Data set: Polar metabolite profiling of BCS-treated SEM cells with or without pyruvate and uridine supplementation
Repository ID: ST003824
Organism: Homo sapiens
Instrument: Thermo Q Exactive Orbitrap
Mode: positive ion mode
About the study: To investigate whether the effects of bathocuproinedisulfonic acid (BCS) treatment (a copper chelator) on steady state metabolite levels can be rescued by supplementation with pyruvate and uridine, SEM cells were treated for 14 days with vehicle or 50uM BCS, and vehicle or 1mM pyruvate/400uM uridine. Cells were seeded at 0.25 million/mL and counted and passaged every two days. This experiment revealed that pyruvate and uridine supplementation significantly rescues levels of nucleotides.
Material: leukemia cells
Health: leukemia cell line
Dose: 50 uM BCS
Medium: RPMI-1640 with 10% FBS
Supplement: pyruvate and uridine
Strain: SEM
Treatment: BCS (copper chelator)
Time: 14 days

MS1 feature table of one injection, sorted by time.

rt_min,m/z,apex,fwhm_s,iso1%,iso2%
8.75,277.200,4.0e4,24,-,-
8.78,114.055,5.1e5,18,-,-
8.78,133.062,2.6e5,16,-,-
8.78,176.091,2.2e5,18,-,-
8.78,358.070,1.8e5,13,-,-
8.78,165.095,1.2e5,15,-,-
8.78,143.154,8.1e4,33,-,-
8.78,279.092,6.6e4,33,-,-
8.78,332.146,6.2e4,15,-,-
8.78,352.319,5.7e4,32,-,-
8.78,152.070,5.4e4,19,-,-
8.78,159.149,5.4e4,21,-,-
8.78,647.454,5.3e4,33,-,-
8.78,445.976,4.7e4,24,-,-
8.78,262.034,3.8e4,6,-,-
8.80,371.040,2.2e5,13,-,-
8.80,135.095,1.8e5,12,-,-
8.80,375.197,1.5e5,10,-,-
8.80,117.091,1.0e5,204,-,-
8.80,377.048,8.3e4,16,-,-
8.80,120.044,7.7e4,7,-,-
8.80,210.042,7.2e4,10,-,-
8.80,250.111,6.8e4,15,-,-
8.80,195.138,6.4e4,27,-,-
8.80,158.165,6.0e4,91,-,-
8.80,162.997,5.7e4,24,-,-
8.80,384.294,5.2e4,15,-,-
8.80,295.056,4.3e4,26,-,-
8.80,323.107,4.3e4,9,-,-
8.80,134.117,3.9e4,23,-,-
8.80,178.058,3.9e4,6,-,-
8.83,124.999,2.8e5,6,-,-
8.83,133.073,2.3e5,9,-,-
8.83,123.040,1.8e5,27,-,-
8.83,290.134,1.0e5,9,-,-
8.83,114.066,1.0e5,16,-,-
8.83,191.127,7.8e4,36,-,-
8.83,116.107,5.8e4,38,-,-
8.83,794.503,5.2e4,10,-,-
8.83,274.273,4.9e4,27,-,-
8.83,174.112,4.7e4,30,-,-
8.83,168.138,4.1e4,23,-,-
8.83,197.153,4.1e4,17,-,-
8.85,128.143,4.3e5,66,-,-
8.85,294.108,3.4e5,10,-,-
8.85,251.123,2.9e5,13,-,-
8.85,284.105,1.7e5,7,-,-
8.85,463.144,9.4e4,6,-,-
8.85,176.139,5.8e4,23,-,-
8.85,293.174,4.5e4,23,-,-
8.85,71.085,4.5e4,15,-,-
8.85,169.122,4.2e4,29,-,-
8.85,87.044,3.8e4,29,-,-
8.88,175.072,3.9e5,10,-,-
8.88,362.082,1.8e5,7,-,-
8.88,688.106,1.8e5,6,-,-
8.88,120.044,1.3e5,6,-,-
8.88,71.072,9.1e4,7,-,-
8.88,118.122,8.5e4,30,-,-
8.88,176.080,8.5e4,7,-,-
8.88,293.195,7.3e4,42,-,-
8.88,256.175,7.0e4,33,-,-
8.88,123.116,4.2e4,10,-,-
8.90,110.071,5.8e5,22,-,-
8.90,281.097,2.6e5,10,-,-
8.90,297.091,2.3e5,7,-,-
8.90,98.984,2.0e5,9,-,-
8.90,132.072,1.8e5,9,-,-
8.90,184.180,1.0e5,35,-,-
8.90,309.128,1.0e5,9,-,-
8.90,279.179,6.5e4,29,-,-
8.93,157.080,5.8e5,27,-,-
8.93,184.073,5.0e5,12,-,-
8.93,124.999,4.7e5,7,-,-
8.93,442.126,4.6e5,6,-,-
8.93,164.091,3.9e5,24,-,-
8.93,259.107,3.1e5,12,-,-
8.93,134.081,1.4e5,18,-,-
8.93,417.042,1.4e5,7,-,-
8.93,86.096,1.2e5,9,-,-
8.93,79.021,8.2e4,195,-,-
8.93,409.087,6.6e4,18,-,-
8.95,204.043,4.9e5,37,-,-
8.95,143.056,4.5e5,6,-,-
8.95,231.097,3.8e5,13,-,-
8.95,214.032,3.6e5,10,-,-
8.95,293.097,2.8e5,21,-,-
8.95,266.086,2.7e5,12,-,-
8.95,173.055,2.6e5,19,-,-
8.95,416.058,2.6e5,15,-,-
8.95,297.056,2.3e5,7,-,-
8.95,758.073,1.6e5,7,-,-
8.95,230.078,1.5e5,9,-,-
8.95,284.096,1.4e5,13,-,-
8.95,84.043,1.4e5,13,-,-
8.95,155.045,1.4e5,10,-,-
8.95,182.027,1.3e5,21,-,-
8.95,230.095,1.3e5,9,-,-
8.95,415.062,1.1e5,13,-,-
8.95,101.016,1.1e5,7,-,-
8.95,316.058,8.3e4,19,-,-
8.95,208.063,6.0e4,7,-,-
8.95,74.013,5.5e4,6,-,-
8.97,398.031,5.4e5,12,35,-
8.97,523.047,4.9e5,12,-,-
8.97,387.034,4.8e5,9,-,-
8.97,376.049,3.9e5,10,-,-
8.97,345.054,3.7e5,9,-,-
8.97,611.080,2.9e5,13,-,-
8.97,751.085,2.5e5,7,-,-
8.97,263.075,2.3e5,10,-,-
8.97,168.011,1.9e5,13,-,-
8.97,305.058,1.9e5,12,-,-
8.97,324.090,1.8e5,10,-,-
8.97,405.207,1.7e5,13,-,-
8.97,861.105,1.5e5,10,-,-
8.97,412.087,1.4e5,31,-,-
8.97,380.087,1.3e5,29,-,-
8.97,275.087,1.3e5,13,-,-
8.97,233.026,1.2e5,10,-,-
8.97,366.065,1.2e5,12,-,-
8.97,430.106,1.2e5,7,-,-
8.97,322.075,1.1e5,32,-,-
8.97,439.032,1.0e5,18,-,-
8.97,525.043,8.5e4,7,-,-
8.97,104.109,8.0e4,15,-,-
8.97,330.007,6.5e4,27,-,-
9.00,156.029,4.8e5,15,-,-
9.00,626.075,4.8e5,10,18,26
9.00,209.076,3.7e5,27,-,-
9.00,108.011,3.3e5,12,-,-
9.00,146.045,3.3e5,18,-,-
9.00,208.045,3.0e5,18,-,-
9.00,393.080,2.0e5,21,-,-
9.00,143.048,1.9e5,12,-,-
9.00,128.034,1.6e5,10,-,-
9.00,203.066,1.5e5,15,-,-
9.00,504.552,1.4e5,7,-,-
9.00,449.035,1.1e5,13,-,-
9.00,325.055,1.1e5,6,-,-
9.00,449.049,1.1e5,16,-,-
9.00,307.064,1.0e5,10,-,-
9.00,296.096,8.9e4,7,-,-
9.02,338.340,5.8e5,16,27,-
9.02,144.982,5.4e5,219,-,-
9.02,167.048,4.8e5,12,-,-
9.02,395.024,3.1e5,18,-,-
9.02,736.096,2.5e5,13,-,-
9.02,177.030,2.4e5,7,-,-
9.02,389.010,2.3e5,27,-,-
9.02,127.021,2.2e5,12,-,-
9.02,362.019,2.2e5,15,-,-
9.02,476.068,2.1e5,15,-,-
9.02,273.018,2.0e5,15,-,-
9.02,485.074,1.9e5,18,-,-
9.02,195.053,1.5e5,7,-,-
9.02,245.065,1.2e5,15,-,-
9.02,215.066,1.1e5,29,-,-
9.02,158.044,8.8e4,6,-,-
9.02,289.054,7.9e4,9,-,-
9.05,111.007,5.9e5,12,-,-
9.05,413.036,3.1e5,25,-,-
9.05,97.028,2.7e5,13,-,-
9.05,240.047,2.1e5,31,-,-
9.05,146.980,1.8e5,73,-,-
9.05,293.040,1.5e5,15,-,-
9.05,376.066,1.1e5,12,-,-
9.05,101.016,9.5e4,12,-,-
9.05,324.022,8.2e4,9,-,-
9.07,206.065,4.4e5,16,-,-
9.07,363.060,3.7e5,28,-,-
9.07,351.054,3.0e5,16,-,-
9.07,278.086,2.8e5,18,-,-
9.07,374.128,2.5e5,10,-,-
9.07,218.065,2.2e5,12,-,-
9.07,386.091,2.1e5,16,-,-
9.07,115.039,2.0e5,12,-,-
9.07,310.039,1.9e5,18,-,-
9.07,414.058,1.7e5,19,-,-
9.07,176.055,1.7e5,18,-,-
9.07,321.015,1.5e5,15,-,-
9.07,391.045,1.5e5,19,-,-
9.07,175.005,1.4e5,26,-,-
9.07,270.053,1.3e5,32,-,-
9.07,127.019,1.2e5,12,-,-
9.07,233.112,1.1e5,12,-,-
9.07,170.045,9.8e4,12,-,-
9.07,502.029,9.3e4,13,-,-
9.07,339.034,6.7e4,10,-,-
9.07,274.103,5.6e4,10,-,-
9.10,92.016,3.9e5,12,-,-
9.10,500.054,2.5e5,12,-,-
9.10,214.995,2.1e5,19,-,-
9.10,536.164,1.4e5,29,-,-
9.10,633.063,1.3e5,13,-,-
9.10,442.042,8.6e4,10,-,-
9.10,155.070,7.8e4,7,-,-
9.10,562.098,7.4e4,13,-,-
9.12,367.003,3.8e5,12,-,-
9.12,418.959,2.1e5,10,-,-
